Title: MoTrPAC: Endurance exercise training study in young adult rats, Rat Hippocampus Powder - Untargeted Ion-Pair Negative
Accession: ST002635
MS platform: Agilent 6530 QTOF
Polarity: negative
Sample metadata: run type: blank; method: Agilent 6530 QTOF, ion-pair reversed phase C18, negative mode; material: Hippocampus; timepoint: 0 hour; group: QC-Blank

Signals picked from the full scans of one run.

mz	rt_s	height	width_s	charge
156.944	185	9.5e2	10	-
708.877	185	9.0e2	20	-
639.975	185	8.5e2	28	-
577.939	185	8.4e2	10	-
678.954	185	6.1e2	8	-
814.931	186	1.2e3	15	1
622.969	186	9.9e2	12	-
696.921	186	9.9e2	6	-
812.831	186	7.1e2	24	-
99.926	187	1.7e3	38	-
596.956	187	1.2e3	21	-
574.832	187	1.0e3	8	-
765.797	187	9.9e2	6	-
682.957	187	7.4e2	11	-
636.971	187	6.9e2	10	-
450.918	187	6.7e2	10	-
626.882	188	1.3e3	16	-
514.952	188	8.5e2	17	-
850.906	188	7.6e2	19	-
560.885	188	6.5e2	6	-
593.952	189	1.3e3	30	-
434.951	189	1.3e3	6	-
636.877	189	1.1e3	30	-
694.920	189	1.1e3	10	-
540.969	189	9.2e2	10	-
672.941	189	8.2e2	15	-
657.950	189	7.4e2	5	-
735.924	189	6.5e2	11	-
784.861	189	6.0e2	9	-
758.939	190	1.1e3	12	-
734.840	190	7.9e2	9	-
796.892	191	9.8e2	8	-
607.902	191	9.5e2	8	-
700.925	191	9.2e2	19	-
708.891	191	9.1e2	12	-
1039.931	191	8.0e2	18	-
900.909	191	7.1e2	6	-
517.961	191	6.8e2	9	-
554.873	192	1.2e3	29	-
552.886	192	1.1e3	25	-
614.983	192	9.3e2	13	-
820.963	192	6.8e2	11	-
494.935	193	9.9e2	45	-
611.928	193	9.1e2	8	-
1040.039	193	8.9e2	27	-
656.956	194	1.5e3	20	-
756.947	194	1.5e3	15	-
750.923	194	1.1e3	12	-
744.987	194	1.0e3	12	-
698.941	194	1.0e3	13	-
531.919	194	7.4e2	24	-
651.926	194	7.2e2	15	-
898.921	194	6.9e2	12	-
771.909	194	6.9e2	10	-
199.851	194	6.3e2	13	-
712.884	195	1.2e3	25	-
572.940	195	1.0e3	15	-
955.968	195	9.9e2	66	-
630.880	195	7.1e2	18	-
852.818	195	6.3e2	10	-
611.923	196	1.1e3	49	-
874.899	196	7.7e2	8	-
832.840	196	7.3e2	10	-
789.866	196	7.2e2	9	-
716.940	197	1.2e3	12	-
858.916	197	1.1e3	21	-
726.843	197	7.4e2	8	-
776.920	198	9.9e2	10	-
811.897	198	9.1e2	18	-
744.928	198	7.1e2	9	-
838.946	198	7.0e2	14	-
711.898	198	6.4e2	7	-
583.855	198	6.3e2	11	-
706.956	198	6.3e2	7	-
234.977	199	1.2e3	19	-
534.922	199	1.1e3	55	-
856.926	199	7.3e2	4	-
624.961	199	7.2e2	18	-
568.922	199	5.9e2	8	-
732.933	200	1.4e3	16	-
687.913	200	1.3e3	42	-
217.855	200	9.6e2	13	-
554.969	200	9.3e2	52	-
740.941	200	8.2e2	16	-
769.914	200	7.5e2	9	-
749.928	200	6.7e2	11	-
714.885	201	9.0e2	9	-
792.918	201	7.9e2	8	-
623.873	201	7.4e2	4	-
822.934	201	7.1e2	7	-
627.016	201	6.5e2	6	-
934.824	201	6.1e2	7	-
768.911	201	6.1e2	7	-
708.877	202	1.1e3	14	-
626.878	202	8.2e2	16	-
798.938	202	7.9e2	7	-
622.975	202	6.5e2	16	-
628.869	203	1.2e3	19	-
435.965	203	1.0e3	32	-
587.936	203	8.5e2	7	-
616.926	204	1.5e3	8	-
660.929	204	9.3e2	18	-
1080.937	204	9.0e2	15	-
808.892	204	7.7e2	4	-
756.881	204	7.0e2	7	-
557.971	204	6.0e2	10	-
492.945	205	1.4e3	49	-
640.953	205	9.4e2	7	-
540.972	205	8.9e2	16	-
608.902	205	8.2e2	16	-
800.917	205	7.8e2	8	-
682.961	205	6.8e2	10	-
531.918	206	9.7e2	22	-
650.846	206	6.3e2	6	-
680.887	206	6.3e2	8	-
574.947	207	1.3e3	7	-
689.905	207	7.9e2	19	-
572.933	208	1.2e3	14	-
640.962	208	1.2e3	23	-
720.881	208	6.7e2	13	-
117.929	209	8.7e2	12	-
966.001	209	7.3e2	20	-
650.920	209	6.6e2	6	-
571.912	210	8.2e2	14	-
774.922	210	8.0e2	5	-
573.966	210	7.7e2	15	-
236.972	210	7.1e2	8	-
728.894	210	6.0e2	6	-
482.984	211	1.1e3	14	-
647.891	211	8.3e2	34	-
589.918	211	6.1e2	8	-
700.935	212	9.2e2	16	-
776.916	212	9.1e2	10	-
59.015	212	9.0e2	14	-
707.883	212	8.6e2	12	-
652.924	213	1.1e3	11	-
217.854	213	7.6e2	7	-
648.828	213	6.9e2	9	-
716.816	213	6.6e2	9	-
656.950	214	1.3e3	88	-
749.928	214	9.0e2	8	-
665.858	214	8.7e2	12	-
654.907	214	7.7e2	11	-
874.915	214	7.1e2	7	-
690.914	215	9.4e2	17	-
612.908	215	8.9e2	31	-
777.906	215	5.9e2	8	-
574.954	216	1.6e3	14	-
610.911	216	1.2e3	39	-
712.886	216	7.6e2	8	-
893.904	216	7.1e2	9	-
782.930	216	6.6e2	9	-
693.927	217	1.0e3	10	-
552.883	217	9.8e2	19	-
673.936	217	7.6e2	5	-
722.950	217	7.4e2	6	-
410.937	217	7.2e2	8	-
776.911	217	7.0e2	41	-
798.935	217	6.5e2	7	-
732.932	218	9.9e2	15	-
716.934	218	9.5e2	15	-
518.954	218	9.4e2	10	-
811.901	218	6.7e2	6	-
838.945	219	6.5e2	9	-
678.952	219	6.4e2	14	-
616.929	220	1.4e3	22	-
550.888	220	1.2e3	16	-
593.950	220	1.1e3	18	-
698.933	220	9.5e2	11	-
554.875	220	9.3e2	9	-
658.930	220	9.0e2	6	-
789.873	220	8.8e2	9	-
750.933	220	7.1e2	7	-
102.976	221	1.2e3	27	-
141.017	221	1.2e3	20	-
689.906	221	9.2e2	22	-
655.909	221	7.8e2	10	-
634.881	222	9.2e2	11	-
693.915	222	8.1e2	15	-
732.916	222	7.5e2	7	-
575.945	222	7.3e2	17	-
858.899	222	6.3e2	11	-
744.918	222	6.3e2	14	-
612.919	223	1.4e3	18	-
656.956	223	1.1e3	7	-
540.970	223	1.0e3	14	-
631.950	223	7.6e2	8	-
652.913	223	7.1e2	9	-
572.946	223	6.5e2	8	-
793.921	224	9.8e2	8	-
118.925	224	8.9e2	31	-
767.817	224	7.7e2	5	-
1039.930	224	6.8e2	14	-
608.904	224	6.4e2	10	-
618.932	225	9.9e2	9	-
714.951	225	8.8e2	9	-
778.828	225	7.8e2	8	-
748.903	225	7.4e2	7	-
733.924	225	7.1e2	9	-
450.917	226	6.5e2	8	-
